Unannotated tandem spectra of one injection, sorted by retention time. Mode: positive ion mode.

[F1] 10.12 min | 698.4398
```text
125.076=18%
146.085=30%
157.117=20%
166.084=20%
195.146=18%
228.805=18%
233.163=21%
371.226=19%
447.267=21%
452.764=18%
475.524=20%
496.280=19%
523.449=18%
525.314=36%
538.619=19%
554.342=20%
563.346=19%
581.683=18%
612.366=21%
641.397=26%
679.431=25%
698.448=100%
```

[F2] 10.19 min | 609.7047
```text
90.971=18%
106.946=16%
135.088=18%
175.122=26%
215.108=19%
226.025=20%
226.136=19%
329.191=16%
342.201=16%
374.229=16%
389.225=18%
447.367=17%
465.269=16%
499.595=18%
512.293=16%
525.329=16%
563.217=19%
603.894=25%
606.395=16%
606.804=20%
607.405=16%
609.706=100%
```

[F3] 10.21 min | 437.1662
```text
51.908=15%
82.942=14%
109.090=15%
123.034=14%
135.010=18%
149.134=17%
162.891=13%
171.072=13%
180.101=12%
193.079=15%
214.236=13%
221.218=18%
226.195=13%
233.063=18%
270.046=12%
303.111=26%
309.255=12%
342.859=12%
435.148=12%
435.191=26%
435.294=22%
437.164=100%
```

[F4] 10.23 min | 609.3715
```text
143.063=17%
187.116=17%
221.000=16%
255.137=18%
291.084=17%
305.058=15%
307.022=17%
327.183=17%
330.181=16%
385.315=37%
390.233=19%
426.921=21%
438.271=19%
439.274=17%
440.079=15%
496.804=15%
537.335=17%
573.336=19%
598.364=15%
605.347=17%
607.349=19%
609.372=100%
```

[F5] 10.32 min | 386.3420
```text
131.014=6%
149.033=5%
158.964=6%
163.053=7%
166.841=6%
176.124=6%
191.034=6%
201.875=8%
204.079=6%
245.172=6%
248.781=6%
265.242=6%
271.164=6%
297.234=6%
308.945=6%
316.192=6%
318.980=6%
338.339=8%
340.102=6%
343.134=6%
356.308=6%
386.345=100%
```

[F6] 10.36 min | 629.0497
```text
113.079=18%
117.085=16%
124.071=18%
157.088=15%
192.888=16%
297.998=15%
313.185=14%
327.204=14%
331.185=17%
369.132=14%
372.201=15%
422.230=14%
459.938=15%
461.243=17%
525.981=15%
574.349=14%
582.351=15%
583.362=15%
583.412=16%
620.364=16%
626.405=14%
629.050=100%
```

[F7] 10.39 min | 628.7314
```text
117.087=14%
176.127=12%
184.975=13%
211.161=11%
299.108=12%
322.686=14%
329.186=14%
342.217=13%
343.206=11%
345.180=12%
380.728=11%
400.249=12%
414.152=12%
438.270=15%
464.266=12%
467.781=13%
468.291=15%
603.401=12%
621.398=12%
625.491=16%
625.953=11%
628.733=100%
```

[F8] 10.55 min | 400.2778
```text
140.048=6%
160.094=4%
167.968=4%
172.099=4%
184.171=4%
188.982=4%
202.997=3%
213.007=4%
230.032=4%
235.119=3%
244.125=5%
254.041=3%
267.053=4%
279.982=4%
284.201=6%
354.109=4%
355.121=4%
357.201=4%
385.267=9%
397.229=3%
398.165=5%
400.280=100%
```

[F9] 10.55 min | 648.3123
```text
115.051=12%
117.069=8%
146.064=11%
157.088=11%
175.099=9%
197.082=13%
311.070=8%
313.134=11%
371.166=15%
389.163=8%
409.180=18%
438.194=8%
447.190=10%
505.227=9%
513.226=8%
516.749=12%
525.240=11%
561.245=9%
585.252=8%
612.790=8%
641.307=10%
648.309=100%
```

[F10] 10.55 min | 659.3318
```text
79.050=14%
87.042=13%
111.049=14%
146.066=13%
351.153=13%
380.669=14%
400.679=13%
409.189=27%
416.194=23%
430.515=13%
431.704=13%
438.229=15%
447.207=17%
481.224=13%
491.229=16%
492.195=20%
516.753=15%
526.578=15%
554.259=25%
612.789=13%
641.811=15%
659.333=100%
```

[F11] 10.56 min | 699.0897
```text
80.037=49%
103.052=46%
182.076=45%
233.129=55%
244.122=49%
376.838=46%
409.687=72%
438.191=73%
447.189=58%
461.136=47%
467.216=52%
511.237=77%
526.053=44%
531.236=44%
539.745=48%
613.292=47%
670.316=45%
689.719=50%
695.999=64%
696.666=77%
696.994=66%
697.330=100%
```

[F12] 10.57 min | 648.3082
```text
157.076=9%
233.124=11%
284.129=9%
315.120=11%
364.156=11%
409.184=29%
438.205=12%
447.210=9%
454.545=10%
466.202=10%
467.712=14%
505.230=12%
525.242=15%
526.246=8%
554.746=10%
583.278=12%
583.778=9%
584.271=10%
602.761=9%
612.285=10%
621.293=8%
648.305=100%
```

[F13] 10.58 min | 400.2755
```text
86.044=14%
151.082=12%
187.079=11%
196.100=12%
210.045=10%
231.078=10%
245.131=13%
285.205=11%
296.227=13%
297.102=14%
298.057=13%
322.256=10%
329.154=11%
339.849=13%
345.163=14%
356.940=12%
380.233=19%
380.301=16%
388.010=10%
391.192=10%
398.216=22%
400.278=100%
```

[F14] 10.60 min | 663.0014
```text
166.056=17%
183.082=16%
186.075=17%
309.174=16%
342.172=16%
409.194=17%
454.551=17%
467.732=26%
489.236=16%
496.240=30%
525.768=24%
590.309=17%
614.728=19%
634.824=20%
641.090=20%
641.312=22%
641.624=22%
658.862=21%
660.362=21%
660.583=16%
661.348=28%
663.007=100%
```

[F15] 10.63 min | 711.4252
```text
108.074=28%
109.064=28%
154.081=28%
168.106=28%
173.138=28%
179.103=29%
254.125=29%
327.200=29%
377.226=29%
380.211=41%
389.212=29%
438.254=48%
475.064=28%
525.796=31%
616.116=31%
648.388=30%
680.399=28%
688.397=29%
699.182=44%
709.496=28%
709.687=56%
711.423=100%
```

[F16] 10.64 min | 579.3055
```text
173.065=14%
183.062=14%
184.874=13%
197.119=17%
199.080=17%
210.074=13%
215.123=18%
272.108=13%
274.863=16%
311.910=13%
326.341=13%
330.198=15%
345.178=16%
358.120=16%
441.199=13%
448.839=13%
527.215=15%
535.219=13%
549.323=19%
576.616=14%
577.307=25%
579.307=100%
```

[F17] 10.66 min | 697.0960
```text
79.061=9%
186.106=10%
233.157=11%
247.813=9%
308.178=9%
322.206=10%
380.227=14%
389.225=12%
447.265=9%
448.936=10%
467.787=9%
474.291=10%
504.284=12%
547.319=11%
554.342=10%
583.354=13%
631.370=11%
649.396=13%
691.481=9%
693.150=9%
695.187=10%
697.099=100%
```

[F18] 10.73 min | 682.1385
```text
157.115=13%
205.114=14%
311.221=14%
330.032=16%
358.230=14%
359.224=13%
389.256=15%
406.256=14%
409.271=21%
409.767=14%
423.265=14%
447.286=21%
465.990=13%
469.317=13%
477.297=14%
496.835=15%
525.861=17%
526.352=13%
584.382=13%
670.471=19%
679.924=14%
682.131=100%
```

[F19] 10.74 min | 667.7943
```text
87.059=19%
146.096=21%
228.815=18%
234.184=17%
267.836=20%
291.848=19%
313.201=22%
322.202=17%
341.213=17%
351.735=19%
377.946=18%
396.253=18%
409.762=30%
435.306=17%
438.756=22%
473.214=18%
496.834=19%
510.354=18%
644.814=18%
652.210=20%
652.393=19%
667.791=100%
```

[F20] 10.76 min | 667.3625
```text
102.052=13%
151.072=11%
156.070=10%
162.972=9%
203.097=9%
213.084=10%
313.154=18%
331.157=9%
371.858=11%
409.203=14%
411.863=9%
430.963=8%
437.720=8%
454.254=11%
467.238=9%
495.159=9%
536.616=11%
583.334=9%
584.304=13%
634.367=9%
642.373=12%
667.360=100%
```

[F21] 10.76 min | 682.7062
```text
166.067=23%
352.185=24%
380.189=26%
407.201=22%
413.713=25%
429.236=24%
438.226=47%
496.258=25%
499.277=25%
503.269=22%
545.307=27%
564.297=23%
641.341=24%
642.853=22%
651.341=23%
663.365=23%
670.865=32%
679.365=33%
680.552=22%
680.956=45%
681.032=27%
682.701=100%
```

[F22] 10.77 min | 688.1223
```text
117.080=18%
186.100=17%
313.165=19%
323.160=19%
371.192=23%
393.192=18%
396.874=17%
430.897=17%
435.229=26%
448.902=17%
454.737=17%
467.241=21%
467.743=23%
496.259=23%
497.271=24%
529.520=21%
641.338=19%
667.373=18%
667.704=23%
685.616=31%
686.134=20%
688.130=100%
```

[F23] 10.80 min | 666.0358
```text
102.049=50%
157.105=58%
168.083=57%
175.107=100%
259.109=51%
275.157=52%
292.195=52%
313.152=51%
342.671=50%
397.862=52%
410.230=48%
417.328=53%
426.027=54%
429.221=50%
438.126=59%
468.262=52%
505.262=54%
525.274=61%
545.296=66%
619.417=50%
641.144=70%
642.715=55%
```

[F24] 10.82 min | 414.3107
```text
90.963=6%
119.068=6%
147.107=9%
148.959=8%
155.118=6%
162.964=5%
216.077=6%
227.059=7%
234.092=6%
246.032=6%
287.119=5%
299.144=6%
323.065=6%
324.106=6%
327.146=6%
341.085=6%
346.092=5%
367.068=6%
370.152=5%
371.101=5%
395.341=6%
414.311=100%
```

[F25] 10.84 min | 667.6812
```text
94.057=6%
117.073=5%
144.052=5%
157.084=6%
175.103=7%
186.098=6%
255.024=6%
315.147=5%
331.163=6%
351.671=5%
409.204=8%
409.709=6%
438.217=10%
447.222=7%
449.889=6%
467.228=7%
471.226=5%
525.269=7%
615.710=5%
621.569=5%
652.329=5%
667.679=100%
```

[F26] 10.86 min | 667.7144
```text
101.087=5%
124.073=4%
131.067=4%
322.168=6%
331.167=6%
338.183=4%
342.185=5%
380.209=5%
389.210=4%
409.220=6%
436.264=4%
437.231=4%
447.238=7%
458.249=6%
467.256=10%
496.781=4%
554.823=4%
563.307=4%
583.327=4%
663.504=4%
666.124=7%
667.714=100%
```

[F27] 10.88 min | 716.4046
```text
124.068=9%
176.130=9%
186.105=9%
194.983=11%
199.079=13%
320.177=10%
343.161=9%
409.223=11%
409.728=13%
416.232=9%
429.230=10%
448.240=10%
487.271=10%
493.280=10%
496.277=13%
500.321=10%
576.007=9%
598.336=18%
704.787=10%
713.398=14%
713.898=15%
716.407=100%
```

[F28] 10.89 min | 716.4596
```text
194.993=36%
380.737=16%
396.916=11%
447.269=13%
455.287=20%
474.312=15%
487.828=11%
493.972=13%
496.304=16%
525.820=11%
540.961=11%
555.333=13%
596.030=12%
630.052=12%
638.719=11%
668.091=10%
670.421=11%
671.931=11%
681.924=19%
699.432=12%
713.460=16%
716.456=100%
```

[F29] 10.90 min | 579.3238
```text
116.050=8%
119.079=7%
139.034=8%
205.033=9%
215.117=8%
220.990=8%
315.174=8%
327.203=8%
343.232=8%
373.277=8%
374.214=8%
441.148=9%
446.273=9%
491.443=9%
493.208=8%
511.002=8%
539.277=9%
576.403=9%
577.337=12%
577.391=14%
577.425=8%
579.326=100%
```

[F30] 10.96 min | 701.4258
```text
175.125=17%
210.092=15%
327.207=15%
344.186=16%
357.876=16%
374.206=14%
438.253=15%
442.227=14%
460.325=16%
467.279=15%
496.297=15%
525.314=19%
537.637=15%
547.588=14%
554.817=14%
581.855=18%
583.372=14%
663.381=24%
677.406=17%
699.161=15%
699.423=28%
701.425=100%
```

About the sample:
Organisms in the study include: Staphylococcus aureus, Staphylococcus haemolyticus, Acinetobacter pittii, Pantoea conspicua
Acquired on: maXis
Extract: 50% methanol
Method: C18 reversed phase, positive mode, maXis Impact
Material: bacterial isolate extract
Project: Metabolome vs Metagenome Project
Accession: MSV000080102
